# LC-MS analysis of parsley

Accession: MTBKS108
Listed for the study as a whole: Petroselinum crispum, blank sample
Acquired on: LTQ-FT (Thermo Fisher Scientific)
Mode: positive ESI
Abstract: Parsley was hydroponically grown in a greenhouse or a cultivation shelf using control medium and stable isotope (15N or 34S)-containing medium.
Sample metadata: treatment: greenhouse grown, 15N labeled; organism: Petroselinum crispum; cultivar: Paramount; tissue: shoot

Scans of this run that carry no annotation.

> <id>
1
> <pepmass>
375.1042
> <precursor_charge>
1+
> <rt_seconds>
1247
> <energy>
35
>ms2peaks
(137.174, 4)
(164.994, 10)
(183.081, 100)
(209.098, 2)
(213.052, 8)
(215.067, 3)
(235.216, 2)
(253.113, 5)
(254.945, 2)
(268.282, 3)
(279.146, 5)
(295.228, 2)
(357.331, 16)

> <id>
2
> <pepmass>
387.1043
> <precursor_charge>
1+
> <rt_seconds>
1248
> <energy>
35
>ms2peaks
(137.153, 4)
(138.033, 3)
(147.967, 5)
(165.033, 9)
(166.051, 14)
(183.017, 80)
(184.039, 100)
(371.339, 9)

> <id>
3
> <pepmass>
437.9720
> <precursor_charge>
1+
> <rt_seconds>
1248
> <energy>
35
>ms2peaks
(394.016, 100)
(419.191, 3)
(419.929, 4)

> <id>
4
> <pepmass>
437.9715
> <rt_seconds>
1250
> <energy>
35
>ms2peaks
(393.931, 100)
(419.145, 3)
(420.045, 3)

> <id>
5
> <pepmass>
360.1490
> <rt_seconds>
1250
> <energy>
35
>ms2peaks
(130.988, 3)
(180.007, 7)
(182.114, 3)
(198.080, 8)
(212.107, 4)
(236.089, 3)
(238.939, 7)
(253.283, 4)
(253.974, 11)
(256.857, 4)
(276.244, 3)
(283.686, 5)
(289.055, 4)
(296.749, 8)
(297.715, 13)
(341.414, 100)
(342.158, 66)
(343.091, 23)

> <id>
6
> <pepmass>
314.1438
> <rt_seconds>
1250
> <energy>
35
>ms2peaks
(116.941, 11)
(134.931, 100)
(166.189, 3)
(174.915, 7)
(181.121, 2)
(183.006, 12)
(184.088, 6)
(189.112, 3)
(192.945, 4)
(211.983, 33)
(218.018, 79)
(238.150, 3)
(270.984, 2)
(277.864, 7)
(278.860, 34)
(295.029, 13)
(295.829, 18)
(304.892, 6)

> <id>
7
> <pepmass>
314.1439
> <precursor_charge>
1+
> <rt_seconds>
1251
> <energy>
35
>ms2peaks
(116.926, 5)
(135.015, 58)
(183.079, 4)
(184.051, 3)
(212.013, 16)
(217.965, 37)
(268.094, 3)
(278.712, 17)
(286.297, 7)
(296.685, 100)
(305.029, 3)

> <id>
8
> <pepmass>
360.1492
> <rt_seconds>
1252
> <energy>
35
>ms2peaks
(142.900, 7)
(182.973, 5)
(192.059, 5)
(196.943, 5)
(198.036, 7)
(231.100, 8)
(254.010, 6)
(264.179, 11)
(272.107, 4)
(276.893, 6)
(299.699, 9)
(306.936, 5)
(313.352, 9)
(315.393, 52)
(324.735, 100)
(339.308, 19)
(343.211, 5)
(346.191, 5)

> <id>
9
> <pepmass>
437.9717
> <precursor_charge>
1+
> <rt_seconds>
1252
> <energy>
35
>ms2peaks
(393.968, 100)
(419.159, 3)
(419.941, 4)

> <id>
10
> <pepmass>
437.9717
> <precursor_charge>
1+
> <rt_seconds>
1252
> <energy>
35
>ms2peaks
(305.025, 3)
(332.994, 7)
(377.052, 5)
(394.264, 4)
(395.087, 13)
(403.003, 10)
(420.933, 100)

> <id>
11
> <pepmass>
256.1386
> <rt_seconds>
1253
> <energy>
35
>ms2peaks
(121.144, 2)
(124.072, 3)
(130.132, 8)
(154.979, 4)
(162.918, 4)
(202.927, 2)
(210.110, 2)
(212.181, 4)
(213.879, 2)
(238.257, 18)
(238.988, 100)

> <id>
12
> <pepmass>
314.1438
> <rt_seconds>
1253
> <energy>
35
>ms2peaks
(116.917, 6)
(134.925, 100)
(183.084, 6)
(184.086, 3)
(212.081, 12)
(218.068, 23)
(277.933, 2)
(278.803, 30)
(286.347, 10)
(295.350, 14)
(295.985, 19)

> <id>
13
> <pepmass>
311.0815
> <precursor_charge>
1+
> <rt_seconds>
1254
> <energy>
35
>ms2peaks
(145.022, 2)
(163.058, 26)
(171.076, 5)
(180.983, 100)
(189.044, 7)
(234.962, 16)
(293.151, 9)

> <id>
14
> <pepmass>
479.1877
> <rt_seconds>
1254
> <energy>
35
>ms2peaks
(136.962, 3)
(146.947, 5)
(164.970, 18)
(183.080, 100)
(460.883, 5)

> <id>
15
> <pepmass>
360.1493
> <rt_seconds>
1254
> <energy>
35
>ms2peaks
(102.110, 4)
(106.069, 11)
(107.101, 15)
(180.163, 10)
(198.038, 10)
(252.955, 5)
(253.968, 11)
(256.028, 9)
(258.099, 6)
(286.815, 7)
(288.361, 6)
(296.296, 5)
(319.079, 7)
(324.775, 75)
(332.256, 4)
(333.158, 10)
(342.264, 61)
(342.928, 100)

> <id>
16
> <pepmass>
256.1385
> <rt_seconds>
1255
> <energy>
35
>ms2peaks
(127.024, 2)
(130.126, 8)
(155.090, 2)
(162.985, 3)
(171.143, 4)
(191.980, 2)
(193.954, 3)
(211.213, 3)
(212.214, 4)
(221.117, 2)
(228.061, 2)
(239.085, 100)
(247.034, 3)

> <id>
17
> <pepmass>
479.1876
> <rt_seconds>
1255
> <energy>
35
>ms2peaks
(136.991, 3)
(147.069, 4)
(164.991, 18)
(183.084, 100)
(461.205, 3)

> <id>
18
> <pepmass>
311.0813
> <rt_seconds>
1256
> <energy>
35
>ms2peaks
(144.956, 3)
(162.893, 24)
(171.008, 6)
(180.950, 100)
(189.070, 9)
(235.103, 15)
(293.007, 11)

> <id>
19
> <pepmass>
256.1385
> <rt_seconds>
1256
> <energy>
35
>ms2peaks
(97.084, 2)
(109.083, 4)
(130.106, 12)
(131.174, 3)
(134.877, 2)
(166.179, 2)
(194.026, 5)
(210.006, 4)
(212.229, 5)
(212.952, 2)
(232.878, 4)
(239.058, 100)
(247.253, 4)

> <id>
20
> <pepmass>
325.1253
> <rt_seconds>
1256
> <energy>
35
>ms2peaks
(133.004, 3)
(212.080, 3)
(268.120, 100)
(269.251, 21)

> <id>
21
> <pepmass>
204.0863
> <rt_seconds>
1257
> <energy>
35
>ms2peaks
(59.966, 58)
(83.916, 11)
(95.977, 24)
(113.993, 75)
(125.997, 68)
(126.920, 10)
(138.062, 28)
(143.945, 34)
(145.030, 83)
(148.055, 15)
(155.919, 30)
(162.159, 16)
(163.042, 42)
(168.029, 79)
(176.092, 8)
(186.116, 100)
(186.971, 20)
(190.135, 7)

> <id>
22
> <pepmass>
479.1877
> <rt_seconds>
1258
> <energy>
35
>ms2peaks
(137.009, 3)
(146.985, 4)
(165.022, 16)
(182.925, 100)
(461.101, 3)

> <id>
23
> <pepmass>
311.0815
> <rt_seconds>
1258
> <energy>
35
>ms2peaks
(144.955, 3)
(162.931, 25)
(171.063, 8)
(180.930, 100)
(189.141, 9)
(234.973, 16)
(293.070, 10)

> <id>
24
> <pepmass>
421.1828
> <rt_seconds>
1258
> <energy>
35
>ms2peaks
(136.937, 10)
(146.942, 3)
(165.075, 17)
(183.030, 100)
(330.660, 2)
(358.960, 8)
(402.880, 9)

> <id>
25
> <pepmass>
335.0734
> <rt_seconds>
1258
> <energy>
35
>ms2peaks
(172.075, 6)
(173.101, 9)
(185.187, 9)
(186.932, 5)
(205.031, 19)
(213.070, 7)
(232.869, 6)
(257.986, 5)
(262.901, 9)
(271.073, 7)
(276.151, 4)
(279.036, 5)
(289.190, 17)
(303.110, 4)
(306.927, 13)
(316.192, 47)
(317.219, 100)
(318.255, 7)

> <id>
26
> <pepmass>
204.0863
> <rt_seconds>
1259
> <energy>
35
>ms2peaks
(59.953, 51)
(83.921, 6)
(85.020, 21)
(95.980, 21)
(113.931, 58)
(126.019, 46)
(138.032, 24)
(144.021, 26)
(145.017, 34)
(150.033, 6)
(156.029, 27)
(162.025, 12)
(162.944, 29)
(168.082, 100)
(181.117, 6)
(186.044, 82)
(186.982, 17)
(195.243, 6)

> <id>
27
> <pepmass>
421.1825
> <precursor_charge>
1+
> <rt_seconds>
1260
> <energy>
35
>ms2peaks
(137.117, 8)
(146.853, 2)
(164.944, 13)
(183.072, 100)
(358.969, 4)
(402.837, 9)

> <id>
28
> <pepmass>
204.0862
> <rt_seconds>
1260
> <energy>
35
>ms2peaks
(82.888, 5)
(85.023, 9)
(95.915, 15)
(113.943, 65)
(125.964, 51)
(127.019, 13)
(138.009, 17)
(144.034, 27)
(145.015, 39)
(155.957, 16)
(160.013, 5)
(161.118, 7)
(161.970, 13)
(162.959, 30)
(168.081, 100)
(172.200, 12)
(185.969, 96)
(187.030, 21)

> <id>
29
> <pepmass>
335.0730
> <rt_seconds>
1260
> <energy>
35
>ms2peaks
(124.939, 6)
(130.911, 17)
(139.115, 5)
(173.190, 12)
(189.027, 7)
(204.846, 8)
(239.218, 7)
(259.166, 5)
(261.114, 9)
(273.340, 5)
(275.251, 6)
(276.309, 9)
(288.906, 20)
(291.075, 6)
(293.059, 8)
(299.124, 14)
(316.145, 100)
(317.066, 94)

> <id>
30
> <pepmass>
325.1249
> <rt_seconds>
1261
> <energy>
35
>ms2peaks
(133.027, 3)
(212.146, 3)
(268.153, 100)
(269.123, 21)

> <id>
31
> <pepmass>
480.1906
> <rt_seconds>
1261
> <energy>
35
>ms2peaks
(138.049, 5)
(147.014, 6)
(148.080, 3)
(165.071, 12)
(166.108, 15)
(183.076, 100)
(183.968, 87)
(301.830, 2)
(436.151, 2)
(443.026, 2)
(461.829, 6)

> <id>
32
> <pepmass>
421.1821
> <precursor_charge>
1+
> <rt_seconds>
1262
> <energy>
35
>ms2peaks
(137.092, 9)
(164.978, 18)
(182.991, 100)
(403.009, 8)

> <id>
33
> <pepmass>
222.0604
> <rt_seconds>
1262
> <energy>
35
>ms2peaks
(112.912, 8)
(122.913, 4)
(151.951, 11)
(168.950, 10)
(176.085, 3)
(186.802, 100)
(204.044, 11)
(204.884, 16)

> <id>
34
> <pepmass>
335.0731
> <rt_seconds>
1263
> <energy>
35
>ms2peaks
(108.970, 5)
(131.026, 7)
(154.850, 2)
(171.070, 6)
(171.999, 4)
(173.215, 5)
(200.951, 3)
(232.150, 2)
(233.261, 2)
(237.030, 3)
(275.320, 3)
(288.778, 7)
(316.142, 100)
(317.204, 50)
(319.962, 2)

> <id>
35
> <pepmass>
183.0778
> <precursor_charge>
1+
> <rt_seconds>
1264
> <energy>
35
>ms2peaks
(128.995, 4)
(137.095, 18)
(141.852, 2)
(147.019, 19)
(164.959, 100)

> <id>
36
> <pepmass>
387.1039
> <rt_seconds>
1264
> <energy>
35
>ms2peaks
(119.134, 3)
(137.064, 6)
(165.020, 16)
(182.895, 100)
(205.081, 3)
(340.417, 7)
(341.313, 2)
(368.270, 5)
(369.198, 6)

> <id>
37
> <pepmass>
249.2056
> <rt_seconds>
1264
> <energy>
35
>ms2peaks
(100.997, 5)
(114.897, 30)
(117.002, 17)
(132.908, 4)
(135.024, 7)
(151.050, 13)
(158.861, 2)
(172.978, 100)
(175.089, 8)
(188.975, 3)
(192.997, 3)
(203.101, 5)
(204.942, 3)
(207.069, 2)
(213.126, 5)
(218.965, 2)
(221.037, 9)
(231.048, 59)

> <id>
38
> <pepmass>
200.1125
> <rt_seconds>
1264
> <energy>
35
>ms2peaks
(84.030, 7)
(85.019, 6)
(100.044, 7)
(102.013, 9)
(107.989, 10)
(109.075, 4)
(115.876, 4)
(125.869, 9)
(139.074, 5)
(153.913, 8)
(156.114, 6)
(158.967, 33)
(163.044, 4)
(163.962, 9)
(171.976, 27)
(182.026, 69)
(183.079, 100)
(191.009, 5)

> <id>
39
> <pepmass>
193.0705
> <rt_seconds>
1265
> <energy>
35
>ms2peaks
(94.940, 4)
(109.072, 3)
(117.081, 3)
(119.065, 4)
(123.076, 2)
(129.005, 18)
(133.065, 3)
(135.037, 2)
(137.094, 4)
(146.838, 96)
(149.113, 6)
(156.879, 42)
(163.106, 7)
(164.866, 17)
(174.950, 100)

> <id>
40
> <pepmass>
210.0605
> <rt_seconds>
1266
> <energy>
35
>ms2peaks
(174.972, 6)
(192.845, 100)

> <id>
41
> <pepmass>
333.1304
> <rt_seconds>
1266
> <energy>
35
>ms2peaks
(109.063, 3)
(152.982, 6)
(171.023, 8)
(315.149, 100)

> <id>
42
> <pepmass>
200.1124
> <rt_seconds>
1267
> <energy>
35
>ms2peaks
(69.067, 5)
(86.924, 10)
(95.066, 8)
(97.960, 17)
(100.049, 4)
(108.993, 5)
(110.894, 5)
(115.094, 7)
(116.002, 5)
(128.148, 5)
(139.156, 13)
(143.947, 11)
(155.887, 14)
(160.164, 5)
(164.073, 10)
(172.054, 10)
(181.957, 80)
(183.045, 100)

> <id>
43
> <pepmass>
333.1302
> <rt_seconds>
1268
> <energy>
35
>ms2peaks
(109.073, 2)
(152.966, 6)
(171.096, 8)
(315.131, 100)

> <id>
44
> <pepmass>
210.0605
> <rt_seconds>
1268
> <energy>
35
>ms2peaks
(174.988, 6)
(192.839, 100)

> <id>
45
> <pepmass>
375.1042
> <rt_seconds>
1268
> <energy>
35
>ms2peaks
(136.998, 6)
(159.109, 5)
(164.985, 8)
(183.096, 100)
(213.237, 7)
(239.001, 6)
(242.916, 4)
(253.088, 11)
(259.315, 21)
(277.254, 4)
(283.339, 8)
(300.152, 3)
(301.948, 4)
(313.342, 12)
(314.997, 6)
(357.069, 58)
(357.687, 3)
(366.367, 9)

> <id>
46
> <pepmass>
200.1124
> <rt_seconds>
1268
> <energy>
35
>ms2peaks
(69.056, 6)
(82.119, 4)
(83.980, 5)
(85.957, 4)
(96.074, 13)
(96.991, 13)
(102.127, 3)
(107.985, 6)
(126.077, 4)
(138.140, 3)
(144.024, 3)
(154.055, 9)
(155.917, 3)
(158.915, 30)
(181.012, 4)
(182.014, 54)
(183.125, 100)
(184.928, 4)

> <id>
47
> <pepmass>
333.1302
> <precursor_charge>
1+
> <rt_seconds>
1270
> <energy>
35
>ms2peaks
(109.034, 2)
(153.074, 6)
(171.069, 7)
(315.128, 100)

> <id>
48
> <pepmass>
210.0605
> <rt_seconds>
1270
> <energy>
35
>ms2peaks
(174.935, 6)
(192.844, 100)

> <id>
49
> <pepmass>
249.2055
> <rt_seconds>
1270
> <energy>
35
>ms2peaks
(101.031, 4)
(114.898, 26)
(116.953, 13)
(122.997, 2)
(135.018, 4)
(151.083, 4)
(172.983, 100)
(174.915, 8)
(193.127, 3)
(203.052, 6)
(204.912, 3)
(206.179, 2)
(207.048, 2)
(213.049, 3)
(221.070, 4)
(231.057, 37)

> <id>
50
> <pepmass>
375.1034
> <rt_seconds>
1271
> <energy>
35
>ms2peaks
(137.077, 4)
(165.188, 8)
(183.062, 80)
(209.240, 5)
(213.273, 7)
(219.165, 7)
(225.266, 5)
(240.947, 7)
(245.162, 4)
(253.225, 44)
(259.133, 46)
(285.722, 14)
(303.206, 7)
(311.372, 5)
(329.220, 47)
(338.757, 7)
(357.002, 100)
(357.681, 5)

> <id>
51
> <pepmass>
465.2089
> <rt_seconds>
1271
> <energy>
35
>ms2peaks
(137.046, 3)
(165.047, 8)
(183.067, 100)
(447.055, 4)

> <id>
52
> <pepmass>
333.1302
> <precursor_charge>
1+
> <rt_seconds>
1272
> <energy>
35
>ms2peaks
(152.941, 3)
(154.086, 4)
(171.057, 4)
(172.090, 6)
(315.286, 11)
(316.180, 100)

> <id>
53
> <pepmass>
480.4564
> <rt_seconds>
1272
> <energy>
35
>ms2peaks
(137.176, 4)
(146.950, 6)
(147.935, 3)
(164.967, 24)
(166.002, 10)
(183.020, 100)
(184.075, 90)
(256.301, 3)
(346.200, 7)
(349.989, 7)
(351.416, 2)
(374.976, 3)
(420.981, 5)
(434.107, 6)
(435.231, 3)
(436.070, 4)
(462.065, 10)
(463.281, 3)

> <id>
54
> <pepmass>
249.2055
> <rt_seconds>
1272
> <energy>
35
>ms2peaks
(100.951, 5)
(115.092, 17)
(116.916, 10)
(135.065, 2)
(151.070, 4)
(173.058, 100)
(175.064, 6)
(189.059, 3)
(193.246, 2)
(203.156, 9)
(221.136, 3)
(231.094, 39)

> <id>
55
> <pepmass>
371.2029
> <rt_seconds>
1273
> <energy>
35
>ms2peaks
(128.899, 4)
(133.072, 100)
(146.926, 3)
(177.000, 20)
(208.931, 10)
(221.099, 15)
(239.032, 3)
(259.055, 3)
(265.074, 6)
(281.024, 5)
(283.125, 9)
(309.382, 8)
(327.139, 15)
(335.125, 2)
(342.753, 3)
(352.427, 4)
(353.207, 20)
(355.265, 6)

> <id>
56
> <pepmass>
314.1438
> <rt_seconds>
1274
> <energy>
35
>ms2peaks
(116.982, 11)
(134.908, 100)
(183.041, 5)
(183.978, 3)
(268.311, 3)
(269.240, 3)
(270.993, 4)
(272.951, 4)
(278.227, 8)
(278.951, 23)
(285.107, 2)
(296.343, 75)
(296.977, 65)
(300.015, 2)

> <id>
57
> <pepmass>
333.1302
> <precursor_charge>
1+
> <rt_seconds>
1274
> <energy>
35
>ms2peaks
(152.961, 3)
(154.032, 4)
(171.070, 4)
(172.086, 5)
(315.295, 10)
(316.190, 100)

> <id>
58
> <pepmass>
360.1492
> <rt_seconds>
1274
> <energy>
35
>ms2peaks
(180.034, 5)
(289.135, 4)
(296.288, 4)
(298.723, 3)
(313.300, 2)
(324.918, 31)
(341.296, 100)
(343.244, 6)

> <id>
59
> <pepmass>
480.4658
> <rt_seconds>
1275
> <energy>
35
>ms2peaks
(137.988, 4)
(148.021, 3)
(165.034, 21)
(166.085, 17)
(181.860, 3)
(182.952, 100)
(184.035, 59)
(228.228, 3)
(254.209, 4)
(303.749, 14)
(319.081, 2)
(322.027, 4)
(333.051, 5)
(349.992, 13)
(375.894, 3)
(444.412, 3)
(462.304, 8)
(463.187, 10)

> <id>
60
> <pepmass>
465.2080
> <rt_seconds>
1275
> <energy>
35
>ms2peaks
(137.116, 2)
(165.013, 9)
(183.012, 100)
(303.200, 3)
(335.089, 3)
(447.254, 4)
